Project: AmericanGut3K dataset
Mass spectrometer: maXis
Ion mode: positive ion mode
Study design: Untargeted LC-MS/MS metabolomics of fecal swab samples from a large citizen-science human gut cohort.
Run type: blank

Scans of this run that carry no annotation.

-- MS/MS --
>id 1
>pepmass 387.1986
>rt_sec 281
MZ, Relative intensity
387.202, 100
365.863, 7
350.911, 6
346.257, 10
341.198, 19
312.994, 8
306.851, 6
302.955, 9
277.087, 9
274.883, 9
267.046, 8
254.925, 8
240.038, 9
185.978, 13
131.005, 12

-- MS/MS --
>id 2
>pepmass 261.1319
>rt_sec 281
MZ, Relative intensity
261.131, 100
244.190, 8
230.929, 10
219.117, 5
204.996, 5
199.037, 4
193.097, 5
191.060, 4
178.978, 8
167.974, 7
167.024, 9
150.015, 7
149.011, 12
139.035, 5
131.000, 16

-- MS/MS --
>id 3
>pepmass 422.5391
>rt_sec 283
MZ, Relative intensity
403.171, 19
397.030, 24
377.282, 19
377.016, 54
373.159, 20
370.948, 19
352.947, 16
311.901, 23
278.188, 16
275.187, 21
274.935, 33
257.135, 19
255.145, 20
244.969, 18
242.134, 17
205.111, 22
192.961, 17
185.033, 16
181.954, 18
169.011, 15
167.020, 45
153.006, 22
151.006, 18
149.012, 100
138.132, 14
137.012, 17
131.002, 64
117.087, 14

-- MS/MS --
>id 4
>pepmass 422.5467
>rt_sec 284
MZ, Relative intensity
420.281, 19
397.029, 22
388.133, 18
386.027, 33
377.023, 48
376.441, 16
373.968, 19
365.033, 24
331.831, 19
313.026, 24
299.120, 16
291.166, 22
267.943, 17
249.157, 19
247.935, 27
245.940, 22
225.879, 15
221.041, 22
188.013, 15
185.031, 38
169.016, 15
167.119, 18
167.020, 100
151.002, 17
149.014, 93
131.002, 46
122.990, 15
87.069, 19

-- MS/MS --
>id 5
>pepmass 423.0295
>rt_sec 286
MZ, Relative intensity
404.242, 19
394.975, 14
377.241, 17
377.215, 27
377.020, 75
332.948, 21
329.957, 19
317.996, 25
307.951, 14
293.962, 16
290.920, 16
287.950, 31
285.958, 16
274.935, 22
271.932, 13
270.030, 14
245.935, 17
227.047, 14
204.866, 23
185.032, 16
170.023, 15
169.018, 16
167.022, 39
149.013, 100
135.002, 14
131.002, 31
112.027, 20
98.962, 16

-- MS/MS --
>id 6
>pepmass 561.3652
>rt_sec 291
MZ, Relative intensity
561.365, 100
559.310, 9
558.999, 4
541.387, 5
503.083, 6
496.125, 5
491.309, 4
469.562, 5
450.866, 5
441.216, 8
440.880, 6
424.893, 4
424.738, 4
407.307, 4
387.230, 4
386.888, 7
374.705, 5
313.187, 9
309.003, 4
286.949, 9
270.989, 4
208.846, 6
208.097, 6
196.995, 6
178.033, 8
149.011, 4
123.079, 5
113.038, 4

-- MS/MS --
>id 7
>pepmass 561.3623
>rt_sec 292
MZ, Relative intensity
559.044, 68
541.670, 39
518.520, 59
516.021, 76
512.039, 56
472.997, 95
469.018, 61
463.127, 68
457.296, 44
440.925, 49
413.973, 73
320.162, 71
290.212, 54
267.019, 71
231.074, 44
229.155, 46
213.023, 80
209.158, 71
166.987, 49
140.082, 76
101.076, 100

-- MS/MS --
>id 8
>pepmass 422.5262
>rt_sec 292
MZ, Relative intensity
415.976, 42
414.945, 38
386.015, 33
377.019, 67
340.058, 36
337.718, 29
336.968, 43
297.990, 35
269.997, 29
265.940, 34
254.928, 40
248.910, 29
247.072, 29
246.927, 29
245.938, 57
226.049, 36
223.041, 35
221.980, 30
171.009, 33
167.026, 74
149.014, 100
132.997, 33
131.000, 91
118.049, 34
117.090, 53
111.079, 41
100.995, 34
82.982, 28

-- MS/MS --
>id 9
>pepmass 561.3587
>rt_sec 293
MZ, Relative intensity
561.358, 100
553.116, 4
538.022, 5
523.009, 5
520.990, 8
493.021, 9
474.090, 5
470.067, 6
464.861, 6
394.774, 4
394.178, 6
383.221, 6
343.181, 6
333.103, 4
329.091, 6
326.121, 6
273.095, 6
228.020, 6
219.131, 8
215.094, 7
165.134, 5
151.001, 6

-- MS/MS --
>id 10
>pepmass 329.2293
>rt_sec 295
MZ, Relative intensity
329.229, 100
327.258, 6
311.209, 5
310.881, 11
300.256, 5
294.968, 4
279.231, 4
275.113, 6
257.070, 5
252.994, 4
227.920, 8
208.970, 8
174.991, 11
147.055, 4
146.853, 4
133.081, 4
132.005, 5
98.984, 10
93.069, 6
93.032, 8
77.005, 7

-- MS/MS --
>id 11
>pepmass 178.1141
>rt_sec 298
MZ, Relative intensity
167.024, 46
149.010, 66
132.100, 25
131.002, 22
119.049, 100

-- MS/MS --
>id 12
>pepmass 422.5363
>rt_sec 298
MZ, Relative intensity
393.962, 50
387.011, 25
386.000, 23
377.019, 100
376.462, 24
373.963, 33
371.208, 24
359.047, 26
354.060, 22
312.020, 23
289.989, 26
287.945, 46
285.957, 62
269.948, 26
261.764, 32
248.931, 32
245.939, 25
229.918, 23
185.031, 47
183.063, 21
179.101, 23
168.023, 21
167.023, 70
149.012, 93
131.002, 65
125.992, 46
112.990, 26
101.095, 23

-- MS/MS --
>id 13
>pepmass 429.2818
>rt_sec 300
MZ, Relative intensity
429.280, 100
427.257, 8
422.209, 5
407.171, 7
400.047, 6
387.227, 10
364.147, 5
359.162, 5
357.230, 6
356.998, 7
350.987, 5
350.920, 6
315.164, 7
313.172, 8
294.976, 6
291.020, 5
266.144, 7
233.128, 9
213.035, 5
191.010, 9
184.061, 7
167.023, 13
144.951, 7
143.016, 6
130.999, 7

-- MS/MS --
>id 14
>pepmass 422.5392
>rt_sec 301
MZ, Relative intensity
413.972, 19
410.145, 19
407.297, 20
404.986, 17
386.022, 21
385.364, 17
377.869, 28
377.020, 56
373.976, 19
353.961, 24
349.953, 18
340.964, 32
317.988, 27
271.940, 25
269.937, 35
266.997, 17
248.908, 24
248.034, 17
245.940, 21
227.195, 23
225.934, 31
213.969, 18
203.058, 25
187.027, 26
167.024, 100
151.001, 34
149.008, 53
87.044, 57

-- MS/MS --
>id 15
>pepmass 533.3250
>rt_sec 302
MZ, Relative intensity
533.330, 100
525.280, 4
521.991, 3
506.970, 3
488.325, 4
487.319, 3
487.237, 3
461.196, 4
423.169, 4
417.243, 7
415.662, 3
413.046, 4
411.182, 4
411.019, 3
383.191, 4
375.847, 3
354.116, 3
332.309, 4
331.185, 3
299.866, 3
249.017, 3
233.873, 4
193.102, 3
167.021, 4
153.017, 3
135.002, 2
124.083, 4
100.073, 5

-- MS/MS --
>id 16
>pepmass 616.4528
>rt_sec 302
MZ, Relative intensity
558.013, 41
540.006, 72
477.987, 51
475.998, 37
455.990, 48
393.973, 33
353.959, 25
351.960, 37
333.947, 27
331.952, 59
290.925, 43
288.930, 34
287.948, 75
285.954, 24
274.930, 27
269.941, 30
267.942, 22
254.926, 21
248.917, 19
247.933, 83
246.922, 60
245.937, 100
243.940, 80
229.922, 20
206.970, 22
204.972, 22
175.134, 26
117.089, 21

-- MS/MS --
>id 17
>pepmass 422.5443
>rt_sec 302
MZ, Relative intensity
421.016, 21
416.977, 14
397.024, 23
386.036, 19
377.013, 25
376.765, 19
376.027, 17
373.970, 20
352.945, 14
351.955, 16
345.911, 19
336.955, 14
311.000, 14
270.948, 14
255.171, 14
243.939, 12
230.918, 19
229.025, 22
228.918, 15
227.027, 13
226.025, 12
225.930, 17
167.024, 37
166.992, 17
149.014, 100
131.000, 44
119.003, 16
87.045, 30

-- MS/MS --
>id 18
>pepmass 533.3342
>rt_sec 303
MZ, Relative intensity
533.328, 100
530.308, 5
512.044, 4
501.986, 4
494.464, 5
489.162, 4
487.330, 16
459.050, 5
455.338, 4
385.009, 7
278.925, 6
258.998, 5
243.279, 4
239.977, 5
197.057, 4
175.020, 4
167.021, 5
159.090, 5
129.094, 4
123.077, 4

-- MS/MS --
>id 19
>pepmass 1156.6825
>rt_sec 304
MZ, Relative intensity
1156.678, 100
1138.659, 11
946.529, 16
945.517, 18
858.486, 6
669.424, 33
602.348, 9
601.353, 12
584.344, 6
557.352, 7
556.335, 35
541.303, 11
539.323, 7
538.324, 10
489.266, 6
488.274, 20
444.299, 7
443.252, 24
442.255, 10
425.236, 26
407.234, 6
356.216, 9
338.207, 15
327.170, 17
299.191, 9
281.187, 13
232.090, 7
212.162, 21

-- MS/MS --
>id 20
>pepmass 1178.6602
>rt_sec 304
MZ, Relative intensity
1178.656, 100
1160.664, 6
1146.622, 6
1136.704, 7
1108.075, 6
1100.962, 10
1092.850, 9
1066.601, 8
1065.581, 7
946.524, 5
928.440, 6
816.452, 6
775.444, 7
759.978, 7
753.464, 5
633.387, 7
622.015, 5
537.323, 9
489.258, 7
439.259, 5
365.225, 7
351.195, 6
343.005, 9
286.869, 6
261.080, 7
226.118, 8
209.071, 6
182.990, 5

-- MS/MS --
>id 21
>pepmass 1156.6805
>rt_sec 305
MZ, Relative intensity
1156.691, 100
946.522, 16
945.535, 20
858.502, 15
801.476, 9
669.418, 32
602.366, 8
601.368, 17
556.340, 31
541.294, 12
538.326, 52
488.273, 9
470.269, 10
443.250, 28
440.248, 8
427.245, 8
426.241, 8
425.238, 27
397.244, 12
356.214, 11
339.211, 9
299.196, 11
258.123, 9
240.129, 9
232.093, 17
212.163, 18
212.106, 9
184.171, 12

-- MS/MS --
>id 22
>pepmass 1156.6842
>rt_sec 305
MZ, Relative intensity
1156.692, 100
1115.299, 10
945.571, 22
945.520, 29
858.498, 12
752.462, 13
714.461, 10
704.916, 10
669.414, 18
601.355, 28
564.303, 9
556.338, 25
540.313, 10
538.313, 28
489.287, 21
488.273, 16
443.255, 24
427.261, 11
425.241, 20
397.242, 9
375.182, 9
338.210, 21
328.171, 13
327.161, 9
325.177, 11
251.160, 9
212.169, 21
200.179, 9

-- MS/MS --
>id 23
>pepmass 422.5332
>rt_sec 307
MZ, Relative intensity
413.978, 32
388.884, 25
385.477, 17
385.396, 19
384.960, 21
377.055, 25
377.020, 46
376.440, 24
359.242, 21
351.967, 23
349.157, 17
337.198, 17
328.002, 19
325.961, 18
314.815, 18
298.991, 20
274.936, 28
266.928, 26
248.911, 21
246.927, 23
238.226, 18
196.917, 21
182.911, 23
149.014, 75
145.097, 21
131.000, 100
115.078, 24
86.977, 22

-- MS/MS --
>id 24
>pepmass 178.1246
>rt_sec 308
MZ, Relative intensity
178.123, 100
160.984, 7
155.968, 7
119.048, 23
91.055, 12

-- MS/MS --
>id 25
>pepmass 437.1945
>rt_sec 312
MZ, Relative intensity
437.197, 100
413.025, 6
411.857, 7
399.154, 6
368.828, 7
357.297, 8
347.001, 5
343.980, 5
314.961, 5
298.205, 6
238.193, 4
227.197, 6
195.136, 5
147.045, 5
117.068, 6

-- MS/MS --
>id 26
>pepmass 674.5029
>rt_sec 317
MZ, Relative intensity
674.510, 100
657.470, 30
647.355, 25
633.190, 15
632.899, 17
622.345, 25
613.589, 21
579.504, 14
522.915, 16
521.280, 14
465.337, 20
349.258, 25
321.179, 16
292.813, 15
289.197, 19
234.179, 19
201.126, 19
199.006, 16
192.124, 21
175.139, 48
163.073, 13
159.137, 28
118.097, 17
117.092, 55

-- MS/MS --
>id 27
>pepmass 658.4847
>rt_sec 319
MZ, Relative intensity
658.477, 8
636.983, 5
627.038, 4
571.562, 5
540.841, 4
466.336, 5
407.299, 10
349.269, 6
349.244, 7
309.229, 11
307.203, 4
291.219, 26
279.009, 4
251.185, 7
235.182, 5
234.153, 4
233.175, 44
215.163, 4
177.138, 4
176.131, 8
175.135, 95
173.118, 5
135.098, 14
118.103, 5
117.091, 100
115.072, 7
101.097, 5
99.076, 6

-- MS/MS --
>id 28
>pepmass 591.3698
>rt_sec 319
MZ, Relative intensity
591.372, 100
586.992, 6
545.370, 10
519.094, 5
497.282, 8
487.329, 6
463.829, 6
436.824, 5
388.186, 5
344.166, 8
319.067, 6
316.759, 7
309.012, 5
289.946, 7
270.978, 7
246.981, 11
121.100, 8
121.063, 7

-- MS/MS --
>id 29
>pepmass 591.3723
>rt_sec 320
MZ, Relative intensity
591.370, 100
588.406, 4
588.210, 5
586.789, 5
583.782, 4
570.070, 8
547.148, 4
545.368, 9
494.921, 4
488.325, 5
462.827, 4
439.980, 5
429.290, 5
339.230, 3
320.953, 4
309.022, 5
246.988, 3
198.102, 4
153.008, 7
140.079, 4
102.041, 4

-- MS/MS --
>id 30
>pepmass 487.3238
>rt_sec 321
MZ, Relative intensity
487.328, 100
485.374, 13
480.934, 6
445.275, 6
445.206, 6
437.176, 7
419.180, 9
407.158, 6
384.208, 6
369.171, 9
295.159, 5
191.145, 9
139.185, 12
131.004, 11
123.117, 9
117.086, 8

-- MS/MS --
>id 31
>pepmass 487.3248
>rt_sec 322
MZ, Relative intensity
487.320, 100
476.013, 5
467.218, 6
463.148, 5
462.867, 6
462.199, 4
443.166, 4
438.842, 8
431.118, 4
406.172, 7
404.151, 4
399.176, 5
300.895, 6
269.024, 4
264.972, 7
233.133, 4
149.019, 7
104.038, 4
95.050, 6
90.977, 6
85.102, 4

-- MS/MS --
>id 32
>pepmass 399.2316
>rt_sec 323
MZ, Relative intensity
399.234, 100
397.280, 7
397.244, 9
377.004, 19
376.966, 12
366.993, 10
365.173, 6
360.379, 11
353.235, 13
337.153, 9
325.026, 6
299.159, 7
295.196, 8
287.028, 8
282.210, 8
267.928, 7
252.929, 6
227.995, 7
227.170, 11
195.047, 16
190.080, 12
182.971, 9
175.147, 8
150.098, 11
145.066, 8
113.968, 11
99.986, 12
83.085, 8

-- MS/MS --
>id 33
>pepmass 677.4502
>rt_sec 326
MZ, Relative intensity
677.444, 100
675.004, 8
674.495, 7
636.979, 8
635.038, 9
632.099, 14
631.043, 16
630.964, 7
622.025, 8
600.270, 6
582.214, 7
566.319, 11
551.098, 8
547.444, 19
539.198, 8
529.193, 6
495.226, 9
493.922, 17
439.029, 7
411.073, 11
393.994, 12
352.219, 7
341.668, 7
335.158, 8
324.940, 11
243.934, 8
161.067, 8
117.089, 9

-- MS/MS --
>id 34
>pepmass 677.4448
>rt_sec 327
MZ, Relative intensity
677.442, 100
674.956, 4
668.981, 4
637.090, 4
621.997, 7
613.944, 4
588.723, 5
586.104, 5
546.904, 4
448.981, 5
407.176, 6
384.262, 4
356.141, 5
349.242, 5
339.969, 8
284.924, 4
279.122, 4
170.024, 5
153.092, 9
116.920, 4

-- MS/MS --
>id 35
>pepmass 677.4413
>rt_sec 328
MZ, Relative intensity
677.446, 100
656.359, 4
636.987, 4
635.015, 3
631.344, 3
631.075, 4
630.799, 3
630.332, 6
622.037, 4
598.999, 5
586.964, 3
561.139, 4
513.182, 3
465.092, 5
374.180, 4
361.082, 4
315.220, 5
311.127, 4
304.067, 6
265.186, 6
246.970, 4
237.110, 6
235.005, 4
209.125, 4
195.135, 3
175.129, 5
168.108, 4
154.045, 7

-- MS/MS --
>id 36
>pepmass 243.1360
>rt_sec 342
MZ, Relative intensity
243.137, 100
207.085, 6
195.138, 5
187.222, 7
168.137, 4
165.030, 11
100.120, 8

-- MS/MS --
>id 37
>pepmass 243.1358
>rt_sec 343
MZ, Relative intensity
243.133, 100
201.103, 10
188.043, 6
188.022, 7
183.165, 6
155.058, 7
81.068, 11

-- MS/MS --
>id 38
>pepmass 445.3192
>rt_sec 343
MZ, Relative intensity
445.315, 100
443.187, 4
442.968, 5
440.831, 6
424.940, 4
423.093, 7
416.269, 6
345.172, 5
298.163, 7
223.005, 6
176.151, 5
90.976, 4

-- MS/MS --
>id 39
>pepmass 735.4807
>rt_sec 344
MZ, Relative intensity
735.489, 100
733.418, 4
732.960, 4
730.389, 4
719.358, 6
691.482, 5
644.019, 4
587.126, 7
551.139, 4
545.333, 6
479.196, 6
377.014, 6
338.104, 5
337.226, 6
334.165, 6
331.952, 4
309.017, 7
286.870, 4
256.168, 5
256.003, 7
166.964, 7
149.015, 5
115.034, 5

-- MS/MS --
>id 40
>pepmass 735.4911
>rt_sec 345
MZ, Relative intensity
735.482, 100
732.549, 6
726.630, 7
721.735, 4
717.095, 6
715.504, 5
712.022, 7
689.093, 5
681.301, 6
677.046, 9
644.979, 6
644.011, 18
636.797, 7
619.200, 5
498.209, 5
436.119, 7
421.258, 9
397.031, 7
391.172, 5
349.192, 6
327.049, 5
309.018, 7
202.958, 6
169.009, 7
149.023, 4
123.080, 5
115.075, 7
113.061, 7

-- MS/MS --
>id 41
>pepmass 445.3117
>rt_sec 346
MZ, Relative intensity
445.315, 100
443.339, 6
443.254, 6
433.035, 7
432.068, 9
424.507, 6
416.981, 6
412.055, 8
406.030, 6
399.243, 6
388.852, 5
371.358, 7
319.218, 9
277.009, 7
210.914, 7
207.020, 6
167.024, 7
142.996, 6
93.067, 8

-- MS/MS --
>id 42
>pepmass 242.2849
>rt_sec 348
MZ, Relative intensity
242.286, 100
226.102, 11
175.034, 13
142.161, 8
111.120, 12
85.098, 14

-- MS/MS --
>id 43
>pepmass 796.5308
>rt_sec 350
MZ, Relative intensity
794.394, 59
794.143, 77
792.753, 77
792.595, 69
791.551, 49
784.560, 72
781.250, 59
754.986, 69
658.589, 62
654.046, 74
649.051, 49
638.215, 67
636.000, 62
622.276, 82
607.246, 51
499.227, 69
465.360, 64
412.444, 56
411.288, 49
410.064, 90
395.965, 79
383.205, 64
239.168, 69
227.202, 82
227.130, 51
217.116, 56
175.128, 100
142.951, 87

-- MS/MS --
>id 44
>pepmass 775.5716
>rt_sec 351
MZ, Relative intensity
773.558, 19
685.426, 5
622.041, 4
541.420, 5
517.307, 4
466.345, 6
425.320, 4
425.297, 4
408.302, 14
407.301, 13
370.230, 4
350.260, 5
349.256, 10
317.056, 4
292.216, 5
291.217, 16
251.187, 6
234.170, 5
233.174, 35
175.132, 100
175.104, 4
159.133, 5
118.094, 13
117.090, 97
115.073, 4
99.080, 4
85.067, 4
83.088, 5

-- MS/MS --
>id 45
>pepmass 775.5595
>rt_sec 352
MZ, Relative intensity
773.555, 9
773.449, 5
744.543, 9
591.070, 5
582.439, 7
555.023, 5
539.310, 6
483.364, 7
427.961, 5
425.314, 9
408.305, 6
392.904, 6
349.257, 5
342.252, 6
292.223, 12
291.213, 10
251.178, 5
233.176, 54
206.968, 6
176.132, 12
175.132, 58
159.134, 8
149.054, 5
135.106, 13
118.094, 10
117.091, 100
115.073, 12
97.065, 6

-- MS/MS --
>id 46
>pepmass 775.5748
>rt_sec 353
MZ, Relative intensity
775.566, 6
755.550, 6
728.724, 11
693.007, 7
595.062, 5
553.020, 6
523.383, 6
467.355, 9
465.337, 5
454.966, 7
407.297, 5
388.177, 6
367.270, 6
349.255, 6
347.229, 7
309.228, 9
291.221, 32
277.075, 10
235.174, 7
234.179, 15
233.178, 56
231.160, 8
220.999, 11
176.135, 16
175.133, 100
117.091, 68
101.094, 17
77.058, 14

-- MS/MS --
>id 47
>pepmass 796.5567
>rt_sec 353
MZ, Relative intensity
796.551, 100
794.529, 2
794.483, 2
793.482, 4
791.535, 2
782.930, 2
736.593, 3
715.088, 2
709.921, 3
679.472, 2
656.964, 2
562.360, 4
557.954, 2
545.374, 2
539.198, 2
431.262, 2
426.213, 2
399.253, 3
369.263, 3
328.982, 2
295.110, 2
285.051, 3
234.084, 3
227.204, 2
219.109, 2
191.061, 2
185.098, 2
175.090, 4

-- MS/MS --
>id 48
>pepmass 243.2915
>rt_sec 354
MZ, Relative intensity
243.294, 100
226.173, 24
179.101, 45

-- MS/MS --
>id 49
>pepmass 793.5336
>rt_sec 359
MZ, Relative intensity
793.522, 100
790.917, 10
761.388, 8
617.151, 8
611.829, 8
610.739, 7
593.020, 11
582.329, 6
508.810, 10
456.869, 9
431.229, 7
430.283, 6
416.295, 10
399.256, 7
322.663, 7
246.983, 10
165.992, 12
143.033, 8

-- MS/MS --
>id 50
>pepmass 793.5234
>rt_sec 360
MZ, Relative intensity
793.526, 100
790.698, 6
790.574, 7
789.860, 11
777.351, 5
769.011, 8
755.732, 6
735.426, 11
717.854, 7
685.521, 14
685.352, 9
680.479, 8
465.322, 7
436.936, 8
413.215, 12
373.204, 7
335.191, 6
312.079, 14
300.873, 8
300.785, 9
243.020, 7
217.102, 10
187.959, 9
184.074, 8
175.132, 5
171.099, 10
117.091, 9
90.980, 9

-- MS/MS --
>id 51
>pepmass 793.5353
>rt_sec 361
MZ, Relative intensity
793.528, 100
791.455, 4
790.589, 6
789.561, 4
771.304, 3
757.009, 3
755.033, 4
729.953, 4
722.891, 3
712.023, 4
661.273, 3
585.321, 5
557.923, 3
521.860, 3
505.061, 4
435.244, 3
426.204, 6
392.993, 4
355.252, 4
239.017, 4
233.203, 5
176.140, 4
117.090, 4
